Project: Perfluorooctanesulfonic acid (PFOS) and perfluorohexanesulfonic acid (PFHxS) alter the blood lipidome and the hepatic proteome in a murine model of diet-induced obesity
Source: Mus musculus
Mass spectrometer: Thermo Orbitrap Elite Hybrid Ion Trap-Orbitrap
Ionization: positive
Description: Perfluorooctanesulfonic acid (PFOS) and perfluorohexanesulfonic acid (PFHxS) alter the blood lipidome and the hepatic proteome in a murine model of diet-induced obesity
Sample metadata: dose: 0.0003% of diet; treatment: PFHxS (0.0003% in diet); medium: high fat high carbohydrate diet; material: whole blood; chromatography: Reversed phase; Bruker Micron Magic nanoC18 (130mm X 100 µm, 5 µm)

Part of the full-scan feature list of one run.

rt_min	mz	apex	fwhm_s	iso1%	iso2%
0.51	915.172	4.4e5	55	71	55
0.51	531.118	4.2e5	36	-	-
0.51	521.257	4.0e5	125	-	-
0.51	858.184	4.0e5	22	-	-
0.51	617.118	3.8e5	45	-	-
0.51	455.120	3.5e5	26	-	-
0.51	1021.237	3.5e5	80	-	-
0.51	437.236	3.5e5	44	-	-
0.51	706.537	3.3e5	71	-	-
0.51	691.173	3.1e5	67	59	-
0.51	481.262	3.0e5	44	-	-
0.51	525.288	2.9e5	44	-	-
0.51	697.361	2.9e5	80	-	-
0.51	577.106	2.8e5	30	-	-
0.51	481.277	2.8e5	59	-	-
0.51	473.076	2.6e5	30	-	-
0.51	569.314	2.6e5	42	-	-
0.51	497.272	2.6e5	44	-	-
0.51	365.106	2.5e5	32	-	-
0.51	621.113	2.3e5	30	-	-
0.51	543.100	2.2e5	22	-	-
0.51	357.013	2.2e5	41	-	-
0.51	507.293	2.0e5	18	-	-
0.51	527.159	1.9e5	30	-	-
0.51	613.340	1.8e5	26	-	-
0.56	834.219	6.9e6	48	80	55
0.56	1077.261	5.8e6	87	102	83
0.56	487.092	4.4e6	22	26	17
0.56	409.175	2.3e6	11	-	-
0.56	387.193	2.2e6	18	20	-
0.56	691.137	1.4e6	39	55	37
0.56	686.182	1.4e6	41	59	34
0.56	1228.298	1.2e6	107	-	-
0.56	774.252	7.0e5	38	69	41
0.56	653.335	3.9e5	124	-	-
0.56	910.216	3.5e5	54	73	80
0.56	713.106	3.3e5	36	65	-
0.56	1064.229	3.1e5	80	-	-
0.56	934.200	2.7e5	41	-	-
0.56	681.135	2.7e5	22	-	-
0.56	615.139	2.4e5	52	-	-
0.56	619.133	1.7e5	29	-	-
0.62	783.166	3.4e6	30	61	47
0.62	779.209	8.9e5	30	78	40
0.62	778.211	8.8e5	18	-	-
0.62	609.309	4.2e5	128	-	-
0.62	695.132	3.2e5	38	-	-
0.74	411.094	1.0e8	29	36	18
0.74	389.112	1.7e6	18	20	-
0.74	415.087	8.3e5	22	-	-
0.74	637.108	7.0e5	38	44	27
0.74	394.162	6.5e5	16	-	-
0.74	1230.298	3.4e5	100	-	-
0.74	1191.301	2.7e5	68	-	-
0.74	755.154	2.6e5	38	-	-
0.81	425.109	9.4e6	41	16	12
0.81	610.184	2.8e6	57	45	30
0.81	524.371	1.0e6	113	27	-
0.81	1063.229	4.9e5	113	-	-
0.81	605.136	4.5e5	41	-	-
0.81	475.364	4.3e5	75	-	-
0.81	860.201	4.1e5	120	-	-
0.81	1022.238	3.3e5	71	-	-
0.81	1089.321	2.1e5	38	-	-
0.85	561.111	6.9e6	16	32	22
0.85	1037.269	5.2e6	80	98	88
0.85	1185.306	2.6e6	80	111	-
0.85	1188.305	2.1e6	80	54	-
0.85	709.166	1.7e6	113	-	-
0.85	1299.318	5.0e5	100	124	-
0.85	806.568	5.0e5	114	-	-
0.85	787.125	2.9e5	42	-	-
0.85	693.153	2.8e5	30	-	-
0.85	861.143	2.1e5	23	-	-
0.85	640.072	2.0e5	40	-	-
0.90	1225.299	1.6e6	107	112	108
0.90	753.613	5.4e5	120	-	-
0.90	933.200	4.3e5	55	-	-
0.90	875.199	2.7e5	45	-	-
0.90	797.182	2.5e5	33	-	-
0.90	546.353	2.0e5	42	-	-
0.95	765.156	1.1e7	91	63	41
0.95	760.585	5.1e6	113	49	11
0.95	1155.278	2.2e6	99	-	-
0.95	788.616	1.3e6	113	55	-
0.95	1229.298	7.3e5	104	-	-
0.95	711.127	5.2e5	54	68	-
0.95	1263.323	4.9e5	73	-	-
0.95	733.557	3.2e5	78	-	-
0.95	679.155	3.2e5	93	-	-
0.95	926.247	3.1e5	48	-	-
1.01	930.225	3.4e6	110	-	-
1.01	1187.305	3.0e6	77	-	-
1.01	651.145	1.1e6	106	-	-
1.01	988.211	8.6e5	93	-	-
1.01	1042.265	6.9e5	80	41	-
1.01	1190.302	6.4e5	77	-	-
1.01	1061.229	5.3e5	106	-	-
1.01	471.060	3.7e5	34	-	-
1.01	637.145	3.7e5	44	-	-
1.01	1097.257	2.7e5	66	-	-
1.01	859.163	2.5e5	60	-	-
1.01	991.208	2.4e5	75	-	-
1.01	624.040	2.3e5	13	-	-
1.06	653.124	6.5e5	109	66	-
1.06	1302.317	4.3e5	104	65	-
1.06	686.218	3.6e5	73	-	-
1.06	927.247	3.5e5	43	-	-
1.06	639.072	3.5e5	106	-	-
1.06	1135.247	2.8e5	82	-	-
1.06	912.215	2.8e5	19	-	-
1.06	829.172	2.5e5	31	-	-
1.12	485.113	1.2e8	16	44	24
1.12	889.232	2.9e6	89	81	67
1.12	501.108	1.1e6	67	29	-
1.12	637.093	7.3e5	109	51	-
1.12	431.092	5.9e5	33	-	-
1.12	449.113	4.8e5	23	-	-
1.12	562.235	4.4e5	25	-	-
1.12	873.200	4.2e5	73	-	-
1.12	753.174	3.7e5	52	-	-
1.12	1023.237	2.4e5	64	-	-
1.12	787.144	2.3e5	19	-	-
1.12	402.964	2.3e5	68	-	-
1.17	446.120	1.2e7	16	-	-
1.17	447.117	7.0e6	19	-	-
1.17	463.131	6.0e6	16	23	19
1.17	489.105	1.6e6	16	-	-
1.17	480.157	1.3e6	16	-	-
1.17	1259.325	8.8e5	80	123	-
1.17	623.041	4.3e5	110	-	-
1.17	603.157	2.8e5	71	-	-
1.17	1009.218	2.5e5	32	-	-
1.22	635.129	5.0e6	16	48	30
1.22	595.137	1.4e6	64	44	26
1.22	989.209	7.1e5	103	-	-
1.22	785.145	4.3e5	74	-	-
1.22	727.161	2.3e5	23	-	-
1.22	894.227	2.2e5	45	-	-
1.22	870.221	1.8e5	22	-	-
1.27	521.118	1.3e6	84	39	-
1.27	1005.220	9.5e5	64	-	-
1.27	934.221	2.7e5	106	-	-
1.33	1115.285	3.0e6	75	-	-
1.33	1006.219	1.1e6	39	74	53
1.33	1000.266	7.0e5	33	87	85
1.38	801.161	2.8e5	100	-	-
1.38	786.146	2.7e5	49	-	-
1.44	1111.288	8.2e6	75	101	96
1.44	799.182	9.6e5	79	74	46
1.44	1262.324	7.5e5	77	-	-
1.44	725.163	5.9e5	86	68	-
1.44	652.145	5.7e5	106	-	-
1.44	947.218	4.3e5	89	88	71
1.44	1370.381	3.0e5	53	-	-
1.44	534.970	2.6e5	89	-	-
1.50	815.213	8.5e6	64	71	50
1.50	1151.280	6.3e6	99	106	93
1.50	707.168	5.4e6	109	53	-
1.50	963.250	4.9e6	71	90	83
1.50	577.126	3.3e6	102	39	24
1.50	741.195	1.9e6	84	71	-
1.50	786.600	1.8e6	110	51	-
1.50	1116.284	1.6e6	72	36	18
1.50	701.234	1.1e6	55	-	-
1.50	710.166	8.2e5	109	35	-
1.50	1161.340	7.0e5	81	-	-
1.50	620.436	5.6e5	19	-	-
1.50	734.570	5.6e5	113	-	-
1.50	576.410	5.3e5	22	-	-
1.50	653.141	4.8e5	91	-	-
1.50	744.192	4.7e5	62	-	-
1.50	532.384	4.4e5	13	-	-
1.50	990.209	4.3e5	103	-	-
1.50	664.463	4.1e5	16	-	-
1.50	523.114	3.8e5	84	-	-
1.50	875.179	3.7e5	71	-	-
1.50	711.112	3.4e5	109	-	-
1.50	874.200	3.1e5	77	-	-
1.56	855.206	1.1e7	110	70	53
1.56	835.238	7.6e6	52	37	-
1.56	781.187	4.9e6	77	62	46
1.56	1003.243	4.2e6	106	78	68
1.56	913.193	3.3e6	81	77	58
1.56	857.184	2.6e6	26	77	61
1.56	758.569	2.4e6	110	46	-
1.56	852.230	1.9e6	29	66	50
1.56	837.195	1.8e6	62	66	50
1.56	1054.295	1.6e6	99	-	-
1.56	1131.293	1.4e6	74	-	-
1.56	1156.277	1.2e6	99	43	-
1.56	667.176	1.1e6	94	66	43
1.56	987.211	1.0e6	100	-	-
1.56	769.150	1.0e6	91	-	-
1.56	1056.299	9.6e5	92	-	-
1.56	549.022	8.9e5	124	42	33
1.56	922.289	7.9e5	49	-	-
1.56	418.995	7.8e5	113	-	-
1.56	986.231	7.3e5	72	-	-
1.56	784.585	6.4e5	113	58	-
1.56	1062.229	5.2e5	106	-	-
1.56	746.606	4.5e5	87	-	-
1.56	774.600	4.0e5	78	-	-
1.56	560.328	3.9e5	113	-	-
1.56	1096.256	3.8e5	56	-	-
1.56	395.062	3.8e5	22	-	-
1.56	1088.321	3.7e5	106	-	-
1.56	869.221	3.4e5	78	-	-
1.56	491.035	3.3e5	95	-	-
1.56	820.167	2.9e5	36	-	-
1.62	429.089	3.9e7	33	-	-
1.62	489.055	3.8e6	120	30	22
1.62	400.985	2.2e6	51	25	18
1.62	563.074	1.9e6	113	42	31
1.62	575.126	1.8e6	59	44	-
1.62	703.574	7.1e5	68	41	-
1.62	727.142	5.1e5	77	-	-
1.62	357.013	4.6e5	48	-	-
1.62	987.253	4.3e5	62	-	-
1.62	535.134	4.2e5	55	-	-
1.62	418.033	4.0e5	65	-	-
1.62	419.994	3.6e5	42	-	-
1.62	812.616	3.4e5	106	-	-
1.62	648.166	3.3e5	83	-	-
1.62	385.117	3.1e5	46	-	-
1.62	460.951	3.1e5	86	-	-
1.62	718.226	3.0e5	42	-	-
1.62	843.169	2.5e5	15	-	-
1.65	559.131	1.9e8	19	51	33
1.65	355.070	1.2e8	15	25	18
1.65	554.176	5.6e7	19	47	27
1.65	445.120	3.4e7	56	-	-
1.65	373.098	3.2e7	12	3	5
1.65	519.139	1.9e7	35	32	21
1.65	537.149	9.4e6	19	35	21
1.65	431.086	6.9e6	29	19	7
1.65	359.028	5.6e6	46	21	17
1.65	374.097	3.5e6	15	-	-
1.65	563.123	3.5e6	19	25	-
1.65	358.066	2.5e6	15	-	-
1.65	475.003	1.6e6	113	31	26
1.65	448.116	1.2e6	56	-	-
1.65	558.169	1.2e6	15	-	-
1.65	359.064	9.9e5	15	-	-
1.65	636.254	8.6e5	15	-	-
1.65	393.286	8.2e5	45	-	-
1.65	357.049	6.8e5	29	-	-
1.65	413.214	3.4e5	57	-	-
1.65	434.169	3.4e5	38	-	-
1.71	832.240	2.8e7	55	77	54
1.71	709.148	3.9e6	18	56	33
1.71	931.223	2.5e6	113	56	24
1.71	704.192	1.1e6	18	-	-
1.71	837.236	1.1e6	49	30	-
1.71	916.191	1.1e6	81	53	-
1.71	705.190	9.3e5	52	-	-
1.71	706.190	8.2e5	36	-	-
1.71	758.222	8.2e5	43	73	-
1.71	840.194	5.4e5	52	-	-
1.71	791.247	5.3e5	39	-	-
1.71	669.156	4.6e5	55	-	-
1.71	604.354	4.4e5	94	-	-
1.71	692.406	3.1e5	113	-	-
1.71	1369.381	3.0e5	33	-	-
1.71	449.097	2.7e5	55	-	-
1.71	874.262	2.5e5	29	-	-
1.75	760.201	5.2e7	56	68	50
1.75	850.250	2.6e7	52	74	55
1.75	1146.324	2.5e7	72	107	100
1.75	908.238	1.3e7	55	78	62
1.75	980.277	1.2e7	46	87	65
1.75	1072.306	1.1e7	99	95	84
1.75	929.224	4.3e6	113	-	-
1.75	982.255	4.0e6	71	83	77
1.75	1056.273	2.7e6	56	-	-
1.75	700.234	2.2e6	52	-	-
1.75	1055.296	1.6e6	95	-	-
1.75	505.087	1.4e6	79	38	27
1.75	1130.292	1.4e6	65	-	-
1.75	529.138	1.0e6	49	36	-
1.75	467.102	1.0e6	32	28	-
1.75	702.231	8.1e5	49	-	-
1.75	923.290	6.3e5	49	-	-
1.75	938.284	6.3e5	46	75	70
1.75	1087.322	6.0e5	77	-	-
1.75	783.571	5.7e5	109	-	-
1.75	1086.321	5.4e5	95	-	-
1.75	1012.303	5.0e5	62	-	-
1.75	1205.311	4.7e5	52	86	-
1.75	637.305	4.5e5	20	-	-
1.75	932.203	4.3e5	16	-	-
1.75	565.054	4.1e5	113	-	-
1.75	770.150	4.0e5	91	-	-
1.75	1204.310	3.7e5	81	-	-
1.75	778.211	3.4e5	22	80	-
1.75	1136.248	3.4e5	96	84	-
1.75	786.520	3.3e5	13	-	-
1.75	775.253	3.3e5	16	-	-
1.75	520.332	3.2e5	69	-	-
1.75	543.099	2.8e5	39	-	-
1.81	924.269	1.4e7	46	79	63
1.81	998.287	1.3e7	62	86	71
1.81	1057.274	2.9e6	52	83	53
1.81	1294.362	2.0e6	71	103	99
1.81	642.210	1.6e6	53	49	32
1.81	462.147	1.4e6	28	26	-
1.81	774.216	1.3e6	46	57	35
1.81	1132.293	1.3e6	72	68	36
1.81	906.258	1.1e6	42	81	-
1.81	716.229	9.1e5	49	57	-
1.81	1160.340	8.3e5	58	-	-
1.81	985.233	7.6e5	74	-	-
1.81	1162.339	7.4e5	80	61	50
1.81	926.247	6.9e5	20	84	85
1.81	987.232	5.3e5	46	55	-
1.81	810.600	3.7e5	109	-	-
1.81	564.359	3.3e5	105	-	-
1.81	732.695	2.9e5	22	-	-
1.81	725.556	2.6e5	37	-	-
1.87	776.232	9.9e6	55	61	42
1.87	1220.343	5.3e6	84	115	109
1.87	631.191	1.6e6	42	-	-
1.87	579.105	1.4e6	62	42	30
1.87	649.145	1.3e6	37	53	-
1.87	864.266	1.2e6	56	77	51
1.87	545.079	9.0e5	56	40	24
1.87	730.217	8.4e5	28	113	-
1.87	619.098	7.5e5	46	56	-
1.87	790.248	7.3e5	45	-	-
1.87	611.168	6.9e5	49	42	38
1.87	644.189	5.9e5	26	-	-
1.87	609.152	5.5e5	23	-	-
1.87	733.195	4.6e5	42	115	-
1.87	792.244	4.5e5	49	-	-
1.87	545.116	4.3e5	49	-	-
1.87	508.188	4.0e5	46	-	-
1.87	656.699	3.6e5	19	93	-
1.87	576.144	3.5e5	37	-	-
1.87	476.306	2.2e5	46	-	-
1.92	628.195	1.5e7	46	46	29
1.92	702.213	7.8e6	59	52	34
1.92	568.191	7.2e6	35	37	24
1.92	494.173	1.5e6	53	34	23
1.92	782.567	1.2e6	110	-	-
1.92	1226.339	6.4e5	62	-	-
1.92	780.551	6.0e5	62	47	-
1.92	808.583	5.0e5	109	-	-
1.92	693.208	4.8e5	19	97	-
1.92	1013.304	4.5e5	59	85	-
1.92	546.353	4.4e5	36	-	-
1.98	848.271	7.7e5	32	82	-
1.98	590.426	4.2e5	20	-	-
1.98	634.452	4.0e5	16	-	-
1.98	546.400	3.0e5	16	-	-
1.98	492.052	2.7e5	20	-	-
1.98	527.159	2.7e5	27	-	-
2.04	573.147	4.6e6	42	35	25
2.04	593.157	1.9e6	98	43	28
2.04	603.157	1.4e6	20	35	-
2.04	431.068	1.2e6	53	-	-
2.04	647.165	6.5e5	91	-	-
2.04	477.146	6.2e5	37	-	-
2.04	539.210	5.9e5	46	-	-
2.04	632.188	5.5e5	42	-	-
2.04	515.123	4.1e5	39	-	-
2.04	455.066	3.5e5	17	-	-
2.04	711.164	2.5e5	20	-	-
2.04	516.301	2.4e5	17	-	-
2.04	433.065	2.2e5	17	-	-
2.09	633.150	1.7e7	56	46	27
2.09	648.380	4.3e5	113	-	-
2.09	534.254	3.3e5	27	-	-
2.09	589.141	2.7e5	33	-	-
2.15	584.127	2.2e6	13	101	-
2.15	621.136	1.1e6	13	100	-
2.15	436.089	8.5e5	21	63	-
2.15	510.108	8.3e5	17	91	-
2.15	575.096	8.0e5	17	37	-
2.15	547.118	7.0e5	13	88	-
2.15	658.146	6.9e5	13	109	-
2.15	473.099	5.3e5	17	87	-
2.15	437.088	4.9e5	17	-	-
2.15	465.083	4.1e5	14	79	-
2.15	525.374	2.7e5	27	-	-
2.15	608.385	1.8e5	14	-	-
2.20	499.128	1.2e7	57	32	19
2.20	447.100	1.5e6	94	23	19
2.20	391.064	1.2e6	17	45	-
2.20	439.125	6.3e5	28	-	-
2.20	501.078	6.3e5	21	-	-
2.20	649.114	3.9e5	14	-	-
2.20	427.059	3.4e5	18	-	-
2.20	474.598	2.4e5	10	-	-
2.26	469.081	1.1e7	21	29	17
2.32	430.089	1.2e7	28	-	-
2.32	409.175	5.3e5	65	-	-
2.32	360.323	1.5e5	15	-	-
2.32	399.199	1.1e5	19	-	-
2.32	351.091	1.1e5	15	-	-
2.32	409.115	9.4e4	15	-	-
